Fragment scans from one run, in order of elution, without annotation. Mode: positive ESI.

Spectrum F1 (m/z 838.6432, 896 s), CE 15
strong (>30%): 827.2744 814.3989 800.8461 796.4046 768.0295 704.2037 690.8522 129.1022 120.0814 110.0716

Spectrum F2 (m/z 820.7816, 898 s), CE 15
strong (>30%): 816.5844 804.3958 788.8108 686.3939 583.3388 201.1233 185.1335 136.0750 129.1003 120.0805

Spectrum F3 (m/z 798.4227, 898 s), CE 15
strong (>30%): 790.3931 769.0816 753.1538 727.2068 630.0745 531.2626 169.0981 129.1021 120.0815 110.0714

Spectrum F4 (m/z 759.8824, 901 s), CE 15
strong (>30%): 341.0146 283.0470 282.0510 281.0515 221.0840 147.0647
medium (5-30%): 429.0872 343.0189 342.0179 129.1022

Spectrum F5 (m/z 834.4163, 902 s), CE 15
strong (>30%): 357.0648 356.0744 355.0692 341.0194 281.0501 266.9964 221.0824 129.1026
medium (5-30%): 222.0848 147.0642

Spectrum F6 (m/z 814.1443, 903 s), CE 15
strong (>30%): 811.5924 795.1467 791.5415 787.0256 782.0271 686.5701 199.1048 136.0760 129.1020 120.0807

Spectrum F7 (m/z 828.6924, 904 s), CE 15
strong (>30%): 827.1422 824.7260 355.0731 355.0641 281.0508 221.0849 207.0320 147.0653 145.0492 129.1028

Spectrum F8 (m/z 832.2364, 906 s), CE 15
strong (>30%): 356.0707 355.0696 281.0505 266.9980 221.0839
medium (5-30%): 357.0681 341.0208 341.0141 326.9668 147.0658

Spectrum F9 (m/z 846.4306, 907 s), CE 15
strong (>30%): 846.4288 835.0022 780.4370 756.4211 736.8179 687.3358 656.2015 129.1017 120.0819 110.0725

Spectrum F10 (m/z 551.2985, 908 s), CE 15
strong (>30%): 551.3035 303.0998 275.2061 199.1084 174.0564 173.0924 129.1025 107.0425 104.0518 102.0557

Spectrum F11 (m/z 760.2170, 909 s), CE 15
strong (>30%): 341.0162 283.0494 282.0511 281.0510 221.0845 147.0660
medium (5-30%): 343.0145 327.9669 326.9659 207.0312

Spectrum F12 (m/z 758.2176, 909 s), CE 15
strong (>30%): 341.0169 281.0509
medium (5-30%): 415.0349 355.0688 342.0185 326.9651 282.0518 221.0840 207.0331 147.0658

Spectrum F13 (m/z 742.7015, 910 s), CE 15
strong (>30%): 742.7080
medium (5-30%): 737.3706 736.7122 736.6876 700.3120 686.9644 684.7218 129.1025 120.0826 120.0786

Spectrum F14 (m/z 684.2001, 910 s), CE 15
strong (>30%): 429.0869 341.0175 221.0835 207.0320 147.0658
medium (5-30%): 430.0863 355.0711 342.0175 281.0507 266.9992

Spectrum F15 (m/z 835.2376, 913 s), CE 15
strong (>30%): 357.0635 356.0682 355.0689 343.0146 282.0525 281.0508 266.9991 222.0844 221.0855 147.0654

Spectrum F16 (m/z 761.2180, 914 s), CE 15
strong (>30%): 357.0669 343.0175 342.0162 341.0146 283.0485 282.0508 281.0495 221.0839
medium (5-30%): 207.0337 147.0665

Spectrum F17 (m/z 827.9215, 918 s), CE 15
strong (>30%): 827.9163 745.6298 129.1010
medium (5-30%): 825.0598 772.8136 764.6585 745.3691 663.7686 342.1368 266.9984

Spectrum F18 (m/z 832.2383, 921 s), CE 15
strong (>30%): 356.0696 355.0696 281.0500 221.0843
medium (5-30%): 357.0678 341.0178 282.0517 266.9994 207.0325 147.0656

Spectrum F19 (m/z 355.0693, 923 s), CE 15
strong (>30%): 266.9969 250.9667
medium (5-30%): 324.9888 268.9935 268.0046 267.0047 252.9627 251.9758 251.9683 223.9393

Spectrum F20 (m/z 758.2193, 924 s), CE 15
strong (>30%): 341.0168 281.0503
medium (5-30%): 429.0858 355.0699 326.9656 282.0516 266.9982 221.0846 207.0323 147.0656

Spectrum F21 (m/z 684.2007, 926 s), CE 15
strong (>30%): 429.0868 355.0701 342.0182 341.0175 281.0517 266.9985 221.0837 207.0325
medium (5-30%): 324.9836 147.0665

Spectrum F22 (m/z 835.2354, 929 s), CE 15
strong (>30%): 357.0669 356.0690 355.0682 283.0489 282.0502 281.0504 266.9989 222.0844 221.0846 147.0664

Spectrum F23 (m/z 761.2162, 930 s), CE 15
strong (>30%): 343.0151 342.0169 341.0133 312.7070 284.0474 283.0485 282.0529 281.0501 221.0847 207.0324

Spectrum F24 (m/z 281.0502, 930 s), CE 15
strong (>30%): 265.0211 248.9889 191.0007
medium (5-30%): 266.9984 266.0196 250.9668 222.9398 207.0335 205.0201 202.0501

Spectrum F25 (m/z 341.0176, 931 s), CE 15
strong (>30%): 327.9677 326.9641 325.9896 324.9847 296.9188 240.2370 240.2282 236.7530
medium (5-30%): 328.9696 241.2353

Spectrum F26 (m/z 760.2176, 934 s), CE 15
strong (>30%): 341.0181 283.0490 282.0520 281.0510 221.0840 147.0657
medium (5-30%): 343.0152 342.0210 222.0851 207.0318

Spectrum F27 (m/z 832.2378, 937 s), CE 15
strong (>30%): 356.0706 355.0683 281.0509 221.0845
medium (5-30%): 357.0663 341.0178 282.0495 266.9986 207.0328 147.0664

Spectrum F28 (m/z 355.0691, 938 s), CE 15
strong (>30%): 266.9981 250.9678
medium (5-30%): 341.0181 324.9821 285.0118 268.9991 268.9877 267.9993 252.9646 251.9687

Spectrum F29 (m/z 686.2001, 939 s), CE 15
strong (>30%): 431.0870 430.0892 355.0709 343.0147 342.0181 341.0172 267.9981 207.0319
medium (5-30%): 221.0891 147.0655

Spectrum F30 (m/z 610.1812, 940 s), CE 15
strong (>30%): 355.0700 281.0518 266.9990 221.0845
medium (5-30%): 357.0681 356.0730 356.0637 282.0529 267.9980 147.0649

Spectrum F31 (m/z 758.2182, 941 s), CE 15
strong (>30%): 341.0166 281.0503
medium (5-30%): 429.0854 355.0678 283.0490 282.0527 266.9981 221.0848 207.0330 147.0659

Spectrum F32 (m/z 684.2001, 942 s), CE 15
strong (>30%): 429.0860 341.0164 221.0837 207.0321
medium (5-30%): 355.0666 342.0176 324.9863 281.0510 266.9979 147.0660

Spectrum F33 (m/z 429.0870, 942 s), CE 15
strong (>30%): 341.0173 324.9871 147.0656
medium (5-30%): 343.0145 342.0192 326.9673 222.8540 207.0317 170.9916 149.0443

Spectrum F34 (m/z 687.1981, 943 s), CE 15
strong (>30%): 431.0854 344.0189 343.0125 341.0220 341.0135 281.0540 266.9991 223.0854 221.0841 207.0318

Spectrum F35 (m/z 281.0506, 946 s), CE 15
strong (>30%): 281.0513 265.0192 250.9642 248.9906 248.9847 191.0013
medium (5-30%): 266.9974 249.9872 222.9370 205.0179

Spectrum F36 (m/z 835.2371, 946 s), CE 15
strong (>30%): 358.0670 357.0675 356.0686 355.0682 341.0196 283.0509 282.0501 281.0504 223.0834 221.0845

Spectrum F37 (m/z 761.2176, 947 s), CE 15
strong (>30%): 342.0180 283.0487 282.0500 281.0502
medium (5-30%): 355.0710 343.0099 341.0177 266.9978 221.0864 148.0675

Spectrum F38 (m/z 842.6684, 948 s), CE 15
strong (>30%): 842.6700
medium (5-30%): 826.4917 760.9398 575.5007 485.5746 355.0712 355.0645 271.8744 159.9317 139.1105

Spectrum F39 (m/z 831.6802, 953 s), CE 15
strong (>30%): 356.0701 355.0692 281.0504 266.9989 221.0848
medium (5-30%): 831.6810 341.0177 282.0522 207.0331 147.0665

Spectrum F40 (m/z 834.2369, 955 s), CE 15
strong (>30%): 357.0665 356.0695 355.0691 282.0513 281.0511 266.9986 221.0845
medium (5-30%): 341.0192 207.0310 147.0653

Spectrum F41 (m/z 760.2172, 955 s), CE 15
strong (>30%): 342.0177 341.0178 283.0486 282.0515 281.0509 221.0834 147.0657
medium (5-30%): 343.0185 326.9662 207.0329

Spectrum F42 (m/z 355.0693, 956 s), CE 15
strong (>30%): 266.9994 250.9685
medium (5-30%): 326.9639 324.9832 269.0001 268.9910 268.0000 251.9696 222.9358 178.9658

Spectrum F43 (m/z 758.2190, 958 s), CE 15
strong (>30%): 341.0173 281.0506
medium (5-30%): 429.0868 415.0359 342.0190 326.9649 282.0511 221.0841 207.0328 147.0658

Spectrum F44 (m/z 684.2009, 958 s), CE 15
strong (>30%): 429.0859 355.0702 341.0172 221.0843 207.0330
medium (5-30%): 343.0161 342.0175 281.0478 266.9983 147.0658

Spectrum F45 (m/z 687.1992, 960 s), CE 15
strong (>30%): 432.0873 431.0856 430.0892 343.0146 342.0150 341.0175 207.0329 147.0675
medium (5-30%): 357.0703 281.0511

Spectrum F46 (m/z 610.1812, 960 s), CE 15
strong (>30%): 355.0695 281.0495 266.9984 232.0595 221.0839
medium (5-30%): 400.9823 356.0727 282.0498 268.0007 147.0664

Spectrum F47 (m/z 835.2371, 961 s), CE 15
strong (>30%): 565.5167 563.5013 357.0690 356.0702 355.0682 341.0166 283.0467 281.0513 266.9998 221.0853

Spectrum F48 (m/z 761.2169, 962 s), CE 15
strong (>30%): 341.0177 283.0473 282.0516 281.0515 147.0656
medium (5-30%): 343.0185 343.0108 222.0863 221.0830 207.0311

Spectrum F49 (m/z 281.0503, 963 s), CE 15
strong (>30%): 281.0494 265.0201 248.9881 246.2125
medium (5-30%): 250.9721 250.9648 249.9881 207.0319 202.0495 191.0040

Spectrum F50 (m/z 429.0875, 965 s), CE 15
strong (>30%): 342.0224 341.0185 326.9762 326.9639 324.9875 147.0681 147.0635
medium (5-30%): 343.0164 341.0106 149.0463

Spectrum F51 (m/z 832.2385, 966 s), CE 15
strong (>30%): 355.0692 281.0508 266.9998 221.0840
medium (5-30%): 357.0669 356.0699 341.0173 282.0529 207.0324 147.0661

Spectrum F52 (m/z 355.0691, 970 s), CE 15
strong (>30%): 268.0008 266.9987 250.9709
medium (5-30%): 326.9654 324.9865 252.9667 251.9665 250.9648 222.9337 115.1239

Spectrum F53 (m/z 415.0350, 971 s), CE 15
strong (>30%): 328.9667 327.9645 326.9678 326.9609
medium (5-30%): 415.0366 400.9819 384.9569 329.9677 328.9575 296.9144

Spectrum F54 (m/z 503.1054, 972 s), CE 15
strong (>30%): 326.9648 281.0504 147.0664
medium (5-30%): 384.9485 283.0500 282.0583 265.0197 248.9886 182.1335 149.0451

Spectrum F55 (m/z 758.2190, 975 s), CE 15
strong (>30%): 341.0181 282.0515 281.0509
medium (5-30%): 429.0879 415.0364 355.0679 326.9650 221.0844 207.0325 147.0652

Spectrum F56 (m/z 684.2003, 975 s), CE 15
strong (>30%): 429.0873 355.0693 342.0172 341.0172 266.9984 221.0847 207.0320
medium (5-30%): 343.0165 281.0508 147.0657

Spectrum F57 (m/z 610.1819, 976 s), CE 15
strong (>30%): 356.0679 355.0696 281.0507 266.9994
medium (5-30%): 400.9860 400.9778 357.0691 267.9995 221.0825 147.0663

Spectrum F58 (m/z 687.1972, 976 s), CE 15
strong (>30%): 432.0854 431.0896 431.0798 344.0173 343.0159 342.0175 341.0183 282.0493 207.0308 147.0674

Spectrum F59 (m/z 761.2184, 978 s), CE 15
strong (>30%): 343.0171 341.0186 283.0479 282.0518 281.0513 207.0320 147.0662
medium (5-30%): 485.5303 357.0670 284.0473

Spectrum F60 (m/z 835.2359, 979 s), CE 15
strong (>30%): 358.0654 357.0682 356.0700 355.0695 283.0495 282.0517 281.0522 221.0838 147.0660
medium (5-30%): 267.0002

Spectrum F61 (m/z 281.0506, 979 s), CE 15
strong (>30%): 265.0208 248.9898
medium (5-30%): 281.0516 250.9832 250.9668 207.0338 205.0156 202.0460 191.0015 187.7947

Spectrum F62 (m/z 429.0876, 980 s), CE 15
strong (>30%): 343.0175 341.0156 327.9604 325.9839 324.9867 207.0309 149.0465 147.0634
medium (5-30%): 400.9913 326.9860

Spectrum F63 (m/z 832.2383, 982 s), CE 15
strong (>30%): 355.0695 281.0509 221.0846
medium (5-30%): 357.0670 356.0701 341.0164 282.0514 266.9993 207.0312 147.0662

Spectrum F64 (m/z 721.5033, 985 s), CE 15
strong (>30%): 704.6989 652.4302 637.5942 592.0723 558.3327 479.9466 353.2952 235.1698 233.1588 135.1153

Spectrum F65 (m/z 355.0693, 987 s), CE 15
strong (>30%): 267.0001 250.9677
medium (5-30%): 339.1827 326.9612 324.9848 268.9774 267.9984 252.9659 251.9704 250.9619

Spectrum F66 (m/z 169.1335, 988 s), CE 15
strong (>30%): 169.1344 167.0737 157.0912 145.0767 145.0623 128.0574 127.0528 126.1294

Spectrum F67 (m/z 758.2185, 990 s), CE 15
strong (>30%): 341.0173 281.0508 221.0844
medium (5-30%): 415.0355 355.0687 342.0160 326.9652 282.0511 207.0326 147.0658

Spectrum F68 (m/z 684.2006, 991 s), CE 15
strong (>30%): 429.0875 355.0684 342.0171 341.0171 221.0840 207.0327
medium (5-30%): 343.0148 281.0505 266.9985 147.0656

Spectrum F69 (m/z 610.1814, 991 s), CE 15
strong (>30%): 356.0695 355.0693 281.0509 266.9989 221.0837
medium (5-30%): 400.9860 357.0673 268.0000 221.0888 147.0652

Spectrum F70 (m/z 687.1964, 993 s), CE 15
strong (>30%): 431.0833 357.0665 344.0149 343.0145 342.0174 341.0189 221.0836 147.0648
medium (5-30%): 687.1968 281.0535

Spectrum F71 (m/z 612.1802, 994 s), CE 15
strong (>30%): 358.0658 357.0664 356.0730 355.0695 282.0508 281.0521 268.9973 267.9991 266.9999 147.0661

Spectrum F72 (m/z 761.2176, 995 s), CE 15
strong (>30%): 343.0140 342.0169 341.0194 283.0487 282.0519 281.0507 221.0848 147.0656
medium (5-30%): 357.0658 207.0325

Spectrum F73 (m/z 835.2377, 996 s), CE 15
strong (>30%): 835.2390 357.0676 356.0716 355.0671 283.0492 282.0520 281.0510 266.9978 222.0859 221.0848

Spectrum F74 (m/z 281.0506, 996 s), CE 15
strong (>30%): 281.0504 265.0182 250.9677 248.9881
medium (5-30%): 267.0193 266.0194 265.0247 207.0306 205.0168 191.0005

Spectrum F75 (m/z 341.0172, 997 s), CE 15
strong (>30%): 326.9637 240.2327
medium (5-30%): 326.9716 325.9897 324.9872 296.9185 296.2903 240.2243 226.2199 121.1028

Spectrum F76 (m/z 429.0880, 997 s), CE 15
strong (>30%): 341.0163 326.9688 147.0648
medium (5-30%): 343.0185 342.0164 325.3260 324.9901 311.2948 207.0338 149.0454

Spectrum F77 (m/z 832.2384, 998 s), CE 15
strong (>30%): 356.0689 355.0695 341.0171 281.0511 221.0844
medium (5-30%): 357.0661 282.0505 266.9991 207.0329 147.0660

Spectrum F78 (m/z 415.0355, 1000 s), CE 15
strong (>30%): 326.9634
medium (5-30%): 415.0334 400.9825 384.9526 364.7420 329.9697 329.3083 328.9651 327.9714 327.9612

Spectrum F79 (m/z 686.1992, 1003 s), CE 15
strong (>30%): 431.0898 356.0714 343.0157 342.0172 341.0179 281.0517 221.0852 207.0325 147.0655
medium (5-30%): 266.9990

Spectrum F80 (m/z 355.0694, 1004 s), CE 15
strong (>30%): 266.9981 250.9684
medium (5-30%): 324.9859 269.0010 267.9973 252.9700 251.9697 222.9372 178.9623 137.9207

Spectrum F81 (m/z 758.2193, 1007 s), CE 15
strong (>30%): 341.0170 281.0508
medium (5-30%): 429.0861 415.0342 342.0179 326.9655 282.0515 221.0852 207.0326 147.0660

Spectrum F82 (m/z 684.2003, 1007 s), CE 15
strong (>30%): 429.0877 355.0684 342.0167 341.0177 221.0847 207.0323
medium (5-30%): 430.0862 281.0516 266.9990 147.0658

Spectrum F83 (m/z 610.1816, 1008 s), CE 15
strong (>30%): 356.0720 355.0698 281.0500 266.9991 221.0841
medium (5-30%): 400.9831 357.0692 282.0519 222.0861 147.0653

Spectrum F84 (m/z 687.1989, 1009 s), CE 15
strong (>30%): 431.0876 357.0685 343.0158 342.0183 341.0162 221.0834 207.0323
medium (5-30%): 430.0868 266.9986 222.0868

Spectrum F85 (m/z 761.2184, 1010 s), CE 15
strong (>30%): 343.0151 342.0168 341.0161 283.0486 282.0516 281.0507 221.0850 147.0658
medium (5-30%): 761.2167 284.0515

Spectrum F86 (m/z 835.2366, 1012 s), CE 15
strong (>30%): 835.2417 357.0729 356.0698 355.0724 355.0650 283.0492 282.0507 281.0517 266.9970 221.0855

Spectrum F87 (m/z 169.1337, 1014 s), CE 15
strong (>30%): 169.1350 151.1249 140.0462 136.1143 117.0580
medium (5-30%): 167.0677 141.0725

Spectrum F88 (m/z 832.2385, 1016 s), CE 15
strong (>30%): 356.0696 355.0694 281.0510 266.9985 221.0844
medium (5-30%): 832.2383 357.0661 341.0184 282.0513 147.0660

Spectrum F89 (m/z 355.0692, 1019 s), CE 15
strong (>30%): 266.9991 250.9690
medium (5-30%): 355.0641 341.0151 326.9715 326.9589 268.9798 268.0013 251.9677 222.9388

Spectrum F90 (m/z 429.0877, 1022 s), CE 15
strong (>30%): 342.0186 341.0171 326.9616 324.9856 311.2893 149.0435 147.0657
medium (5-30%): 384.9549 309.2780 148.0672

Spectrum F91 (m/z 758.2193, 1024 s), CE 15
strong (>30%): 341.0173 281.0509
medium (5-30%): 415.0343 355.0690 342.0176 326.9655 282.0513 221.0840 207.0322 147.0658

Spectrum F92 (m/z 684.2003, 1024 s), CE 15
strong (>30%): 429.0870 355.0699 342.0177 341.0170 221.0841 207.0322
medium (5-30%): 430.0884 281.0506 267.0000 147.0665

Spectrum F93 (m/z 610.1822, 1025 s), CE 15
strong (>30%): 356.0694 355.0696 281.0513 266.9985 221.0841
medium (5-30%): 400.9822 357.0667 326.9676 267.9997 147.0660

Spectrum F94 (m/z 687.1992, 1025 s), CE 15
strong (>30%): 432.0866 431.0785 344.0159 343.0146 342.0199 341.0192 266.9972 223.0826 221.0843
medium (5-30%): 430.0899

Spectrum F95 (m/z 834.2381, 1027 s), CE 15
strong (>30%): 357.0671 356.0692 355.0696 341.0154 282.0525 281.0513 266.9987 221.0840
medium (5-30%): 283.0470 147.0664

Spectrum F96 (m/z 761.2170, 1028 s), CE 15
strong (>30%): 343.0159 342.0186 283.0479 282.0512 281.0508 221.0843 147.0660
medium (5-30%): 761.2191 357.0683 106.9450

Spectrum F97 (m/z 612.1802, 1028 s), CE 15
strong (>30%): 357.0675 356.0736 355.0689 283.0481 282.0536 281.0515 267.9995 267.0013 221.0842
medium (5-30%): 222.0850

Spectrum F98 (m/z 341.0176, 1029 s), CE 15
strong (>30%): 240.2305
medium (5-30%): 327.9649 326.9683 326.9601 325.9937 324.9844 274.8619 226.2189 203.0795 183.0912

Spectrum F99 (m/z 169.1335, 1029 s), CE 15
strong (>30%): 153.0790 141.0732 136.0969 131.0623 128.0667 111.0326 107.0904

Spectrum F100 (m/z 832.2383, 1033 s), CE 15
strong (>30%): 356.0704 355.0692 281.0507 266.9987 221.0835
medium (5-30%): 415.0353 341.0179 282.0512 207.0323 147.0658

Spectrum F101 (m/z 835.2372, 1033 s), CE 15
strong (>30%): 357.0687 357.0605 356.0679 355.0672 283.0493 282.0460 281.0513 266.9982 221.0845 147.0658

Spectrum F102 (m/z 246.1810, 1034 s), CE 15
strong (>30%): 212.1045 207.0322 191.0001 117.1041 100.0766
medium (5-30%): 225.0428 209.0161 208.0280 197.9998 178.0078

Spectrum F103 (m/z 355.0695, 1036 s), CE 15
strong (>30%): 266.9994 250.9673
medium (5-30%): 339.1874 324.9907 324.9837 268.9933 267.9994 251.9690 250.9612 222.9367

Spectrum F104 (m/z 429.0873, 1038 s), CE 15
strong (>30%): 343.0151 342.0193 341.0196 341.0090 326.9719 326.9644 324.9832 312.3038 311.2927 147.0651

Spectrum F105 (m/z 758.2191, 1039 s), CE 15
strong (>30%): 341.0174 281.0508 221.0838
medium (5-30%): 429.0873 415.0358 355.0703 326.9661 282.0512 207.0330 147.0663

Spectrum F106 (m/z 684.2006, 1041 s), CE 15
strong (>30%): 429.0869 355.0696 341.0171 281.0502 266.9985 221.0838
medium (5-30%): 343.0149 342.0166 207.0323 147.0658

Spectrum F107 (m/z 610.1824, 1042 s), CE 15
strong (>30%): 355.0690 281.0508 266.9987 221.0835
medium (5-30%): 400.9828 357.0667 356.0714 356.0628 282.0499 147.0684

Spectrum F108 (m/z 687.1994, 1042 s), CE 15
strong (>30%): 432.0859 431.0857 357.0668 355.0703 343.0171 342.0162 341.0185 221.0842 207.0319 147.0665

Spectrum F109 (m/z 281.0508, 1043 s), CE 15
strong (>30%): 267.0004 266.0170 265.0234 265.0158 250.9670 249.9888 248.9877 202.0514 202.0462 191.0012

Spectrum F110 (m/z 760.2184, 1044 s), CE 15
strong (>30%): 341.0178 283.0501 282.0522 281.0509 221.0842
medium (5-30%): 760.2191 343.0156 342.0162 207.0317 147.0658

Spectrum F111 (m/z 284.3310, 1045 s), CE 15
strong (>30%): 284.3316
medium (5-30%): 269.9792 266.9999 252.9488 252.9423 250.9682 242.9400 240.2312 178.9697
weak (<5%): 180.9450

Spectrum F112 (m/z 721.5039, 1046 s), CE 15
strong (>30%): 721.5145 692.8837 611.7932 563.4821 537.4789 225.2260 206.1203 167.9281 155.1194 109.0995

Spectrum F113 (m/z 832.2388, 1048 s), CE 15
strong (>30%): 356.0692 355.0692 281.0509 266.9987 221.0838
medium (5-30%): 357.0676 341.0175 326.9643 207.0315 147.0658

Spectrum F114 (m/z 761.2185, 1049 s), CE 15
strong (>30%): 343.0166 341.0172 283.0494 282.0504 281.0502
medium (5-30%): 342.0175 284.0497 223.0805 221.0857 147.0658

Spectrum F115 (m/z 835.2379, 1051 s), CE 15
strong (>30%): 357.0684 356.0708 355.0688 283.0484 282.0492 281.0496 266.9983 222.0832 221.0847 207.0316

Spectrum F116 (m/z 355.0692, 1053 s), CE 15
strong (>30%): 266.9977 250.9669
medium (5-30%): 341.0197 324.9869 268.9998 268.0046 267.9974 252.9659 251.9693 222.9320

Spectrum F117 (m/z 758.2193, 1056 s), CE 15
strong (>30%): 341.0170 281.0507 221.0845
medium (5-30%): 429.0878 355.0702 342.0179 326.9657 282.0515 207.0324 147.0660

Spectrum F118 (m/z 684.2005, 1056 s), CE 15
strong (>30%): 429.0876 355.0682 342.0183 341.0171 266.9987 221.0845 207.0317
medium (5-30%): 343.0155 281.0509 147.0658

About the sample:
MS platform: Waters SYNAPT G2-S
